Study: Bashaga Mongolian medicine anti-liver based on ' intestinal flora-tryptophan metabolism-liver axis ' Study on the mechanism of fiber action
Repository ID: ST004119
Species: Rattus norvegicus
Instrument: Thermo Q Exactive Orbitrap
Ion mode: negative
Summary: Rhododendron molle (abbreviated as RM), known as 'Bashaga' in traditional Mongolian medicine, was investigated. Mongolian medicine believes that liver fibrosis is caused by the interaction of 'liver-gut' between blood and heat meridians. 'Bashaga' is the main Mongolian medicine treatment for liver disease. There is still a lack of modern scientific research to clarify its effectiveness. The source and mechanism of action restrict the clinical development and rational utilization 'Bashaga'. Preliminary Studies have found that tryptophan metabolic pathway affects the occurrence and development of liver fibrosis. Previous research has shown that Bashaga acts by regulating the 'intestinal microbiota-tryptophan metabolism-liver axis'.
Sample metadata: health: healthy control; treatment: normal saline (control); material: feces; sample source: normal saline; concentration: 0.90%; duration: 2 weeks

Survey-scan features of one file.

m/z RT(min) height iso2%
381.159 3.50 1.5e5 -
419.265 3.50 1.5e5 -
437.221 3.50 1.5e5 -
553.302 3.50 1.4e5 -
263.129 3.50 1.4e5 -
451.201 3.50 1.3e5 -
397.223 3.50 1.2e5 -
286.138 3.50 1.2e5 -
573.273 3.50 6.1e4 -
264.981 3.54 4.2e5 -
127.075 3.54 3.9e5 -
653.338 3.54 1.1e5 -
541.248 3.54 1.0e5 -
163.039 3.61 4.3e5 -
279.124 3.61 4.0e5 -
297.171 3.61 3.9e5 -
337.166 3.61 3.9e5 -
315.181 3.61 3.8e5 -
385.223 3.61 3.8e5 -
551.323 3.61 3.4e5 -
389.125 3.61 3.2e5 -
293.107 3.61 3.1e5 -
267.124 3.61 2.8e5 -
411.239 3.61 2.4e5 -
295.119 3.61 2.3e5 -
523.327 3.61 2.2e5 -
539.323 3.61 2.2e5 -
528.326 3.61 2.2e5 -
261.113 3.61 2.2e5 -
575.288 3.61 2.1e5 -
450.235 3.61 2.1e5 -
470.229 3.61 2.1e5 -
279.091 3.61 2.0e5 -
425.185 3.61 2.0e5 -
339.102 3.61 1.7e5 -
409.260 3.61 1.7e5 -
406.209 3.61 1.6e5 -
486.271 3.61 1.6e5 -
523.290 3.61 1.6e5 -
493.280 3.61 1.6e5 -
